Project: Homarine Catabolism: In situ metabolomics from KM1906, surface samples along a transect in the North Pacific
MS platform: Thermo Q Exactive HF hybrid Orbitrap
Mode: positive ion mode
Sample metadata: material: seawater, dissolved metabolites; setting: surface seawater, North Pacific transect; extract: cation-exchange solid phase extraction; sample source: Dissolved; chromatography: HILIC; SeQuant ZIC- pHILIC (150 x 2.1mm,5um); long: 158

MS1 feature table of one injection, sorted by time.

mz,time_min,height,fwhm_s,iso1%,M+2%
165.139,0.89,2.0e4,6,-,-
65.027,0.89,1.7e4,25,-,-
262.238,0.89,1.6e4,52,-,-
399.110,0.90,2.0e4,59,-,-
234.186,0.92,3.5e4,102,-,-
164.067,0.94,1.8e4,38,-,-
383.115,0.94,1.8e4,55,-,-
382.131,0.95,1.6e4,17,-,-
117.066,0.97,1.9e4,21,-,-
189.149,0.97,1.8e4,61,-,-
413.052,0.97,1.7e4,28,-,-
84.058,1.00,3.1e4,38,-,-
130.123,1.00,1.6e4,17,-,-
146.154,1.00,1.5e4,9,-,-
142.087,1.03,1.5e4,11,-,-
394.353,1.05,1.7e4,18,-,-
381.385,1.05,1.6e4,12,-,-
154.134,1.05,1.5e4,6,-,-
105.070,1.06,1.7e4,11,-,-
67.030,1.06,1.5e4,15,-,-
482.406,1.08,1.7e4,42,-,-
371.328,1.10,1.7e4,48,-,-
304.249,1.11,1.9e4,26,-,-
72.045,1.11,1.8e4,20,-,-
243.055,1.13,3.7e4,106,-,-
225.135,1.13,2.4e4,87,-,-
344.077,1.13,1.6e4,57,-,-
506.041,1.13,1.5e4,22,-,-
256.059,1.14,2.9e4,82,-,-
95.019,1.14,1.8e4,36,-,-
193.095,1.14,1.8e4,50,-,-
478.866,1.16,2.1e4,68,-,-
401.888,1.17,1.9e4,52,-,-
278.203,1.17,1.7e4,12,-,-
339.089,1.19,3.3e4,81,-,-
261.144,1.19,1.7e4,8,-,-
213.094,1.19,1.5e4,25,-,-
316.285,1.21,1.9e4,27,-,-
240.171,1.21,1.6e4,22,-,-
202.217,1.21,1.5e4,22,-,-
105.075,1.22,5.4e4,66,-,-
126.067,1.22,2.2e4,10,-,-
278.904,1.22,1.7e4,25,-,-
243.207,1.24,2.3e4,69,-,-
126.075,1.25,2.0e4,67,-,-
157.097,1.25,1.7e4,30,-,-
359.205,1.25,1.7e4,18,-,-
125.082,1.25,1.7e4,11,-,-
202.144,1.25,1.6e4,27,-,-
438.380,1.27,1.6e4,23,-,-
334.945,1.28,2.3e4,69,-,-
155.155,1.30,1.6e4,35,-,-
188.027,1.32,2.1e4,19,-,-
113.060,1.32,1.8e4,26,-,-
437.346,1.32,1.7e4,32,-,-
166.050,1.32,1.6e4,20,-,-
172.170,1.32,1.5e4,13,-,-
93.045,1.33,2.7e4,39,-,-
227.323,1.33,1.9e4,33,-,-
422.870,1.33,1.9e4,23,-,-
322.911,1.35,2.9e4,8,-,-
148.035,1.35,1.8e4,15,-,-
252.025,1.35,1.6e4,33,-,-
284.295,1.35,1.6e4,6,-,-
126.067,1.39,1.6e4,6,-,-
420.333,1.41,1.6e4,36,-,-
105.070,1.41,1.5e4,9,-,-
628.195,1.42,6.0e4,6,63,43
480.158,1.42,4.8e4,7,-,-
702.215,1.42,4.4e4,6,64,-
371.102,1.42,3.5e4,6,-,-
391.074,1.42,3.3e4,5,-,-
536.167,1.42,2.8e4,22,-,-
776.234,1.42,2.8e4,6,-,-
312.041,1.42,2.4e4,56,-,-
256.166,1.42,2.4e4,71,-,-
334.311,1.42,2.1e4,62,-,-
340.349,1.42,1.7e4,27,-,-
141.114,1.44,8.6e4,68,-,-
554.177,1.44,7.8e4,5,56,45
335.011,1.44,5.4e4,6,-,-
777.234,1.44,2.6e4,6,-,-
463.132,1.44,2.4e4,7,-,-
153.077,1.44,1.8e4,30,-,-
406.139,1.44,1.6e4,7,-,-
275.176,1.44,1.5e4,7,-,-
223.064,1.46,4.2e4,9,-,-
389.112,1.46,3.9e4,7,-,-
297.083,1.46,3.0e4,7,-,-
438.380,1.46,1.7e4,15,-,-
134.097,1.46,1.7e4,6,-,-
417.051,1.47,1.8e4,16,-,-
416.374,1.47,1.6e4,34,-,-
425.267,1.47,1.6e4,9,-,-
488.302,1.49,2.2e4,7,-,-
473.266,1.50,3.3e4,11,-,-
141.114,1.53,7.6e4,6,-,-
119.086,1.53,3.8e4,28,-,-
319.140,1.53,1.8e4,11,-,-
281.139,1.53,1.7e4,7,-,-
307.097,1.53,1.6e4,9,-,-
294.155,1.55,3.0e4,9,-,-
364.197,1.55,1.8e4,10,-,-
98.061,1.55,1.7e4,9,-,-
280.176,1.56,6.2e4,12,-,-
277.129,1.56,4.1e4,8,-,-
199.170,1.56,2.6e4,38,-,-
228.106,1.56,2.3e4,5,-,-
343.155,1.56,1.9e4,13,-,-
324.202,1.56,1.7e4,7,-,-
328.224,1.58,6.7e4,7,-,-
292.223,1.58,5.9e4,8,-,-
279.181,1.58,5.8e4,8,-,-
354.099,1.58,4.2e4,19,-,-
322.187,1.58,4.2e4,8,-,-
258.207,1.58,3.7e4,18,-,-
205.144,1.58,2.6e4,7,-,-
308.207,1.58,2.5e4,13,-,-
263.124,1.58,2.0e4,4,-,-
216.067,1.58,1.9e4,13,-,-
286.959,1.58,1.6e4,6,-,-
227.103,1.59,6.2e4,9,-,-
296.207,1.59,6.0e4,9,-,-
213.149,1.59,5.2e4,16,-,-
316.189,1.59,5.1e4,14,-,-
335.979,1.59,5.0e4,62,-,-
209.154,1.59,4.8e4,19,-,-
266.160,1.59,4.8e4,12,-,-
293.196,1.59,4.7e4,12,-,-
294.192,1.59,3.9e4,20,-,-
283.166,1.59,3.2e4,9,-,-
274.165,1.59,3.1e4,15,-,-
244.264,1.59,2.8e4,4,-,-
277.099,1.59,2.4e4,6,-,-
284.962,1.59,2.1e4,4,-,-
292.176,1.59,2.1e4,6,-,-
246.243,1.59,1.7e4,60,-,-
447.348,1.59,1.7e4,20,-,-
310.223,1.61,5.6e4,10,-,-
250.165,1.61,4.2e4,11,-,-
272.143,1.61,3.6e4,9,-,-
246.149,1.61,3.4e4,7,-,-
185.154,1.61,2.7e4,13,-,-
221.154,1.61,2.6e4,17,-,-
239.164,1.61,2.6e4,14,-,-
280.212,1.63,8.4e4,9,-,-
191.164,1.63,8.1e4,11,-,-
244.155,1.63,4.6e4,19,-,-
324.239,1.63,3.8e4,7,-,-
77.039,1.63,3.3e4,26,-,-
269.175,1.63,3.1e4,6,-,-
254.139,1.63,2.6e4,10,-,-
228.150,1.63,2.4e4,5,-,-
397.142,1.63,2.3e4,6,-,-
249.185,1.63,1.6e4,19,-,-
195.138,1.64,8.1e4,16,-,-
165.091,1.64,8.0e4,16,-,-
236.073,1.64,6.1e4,12,-,-
216.160,1.64,5.9e4,13,-,-
249.170,1.64,5.6e4,9,-,-
199.133,1.64,5.2e4,22,-,-
157.123,1.64,5.0e4,9,-,-
171.138,1.64,4.5e4,15,-,-
396.917,1.64,4.3e4,28,-,-
287.179,1.64,4.1e4,14,-,-
246.134,1.64,2.8e4,11,-,-
391.961,1.64,2.8e4,8,-,-
302.197,1.64,2.8e4,8,-,-
233.175,1.64,2.7e4,12,-,-
314.233,1.64,2.6e4,14,-,-
261.110,1.64,2.5e4,7,-,-
147.081,1.64,2.4e4,12,-,-
294.228,1.64,2.3e4,9,-,-
304.176,1.64,2.1e4,7,-,-
140.011,1.64,2.0e4,11,-,-
111.081,1.66,6.7e4,18,-,-
313.997,1.66,6.3e4,15,-,-
109.065,1.66,6.0e4,11,-,-
326.254,1.66,5.1e4,10,-,-
254.176,1.66,4.8e4,13,-,-
209.118,1.66,4.7e4,11,-,-
288.181,1.66,4.4e4,15,-,-
159.158,1.66,2.6e4,12,-,-
271.202,1.66,2.4e4,9,-,-
231.160,1.66,2.3e4,5,-,-
192.139,1.67,8.1e4,11,-,-
98.985,1.67,6.7e4,13,-,-
123.081,1.67,6.5e4,22,-,-
250.051,1.67,5.5e4,10,-,-
216.096,1.67,5.1e4,36,-,-
155.071,1.67,4.7e4,9,-,-
216.123,1.67,4.2e4,7,-,-
172.170,1.67,4.1e4,12,-,-
131.107,1.67,3.7e4,13,-,-
105.070,1.67,3.3e4,27,-,-
177.149,1.67,3.2e4,6,-,-
299.233,1.67,3.1e4,6,-,-
235.170,1.67,2.9e4,8,-,-
300.181,1.67,2.5e4,6,-,-
179.143,1.67,2.3e4,6,-,-
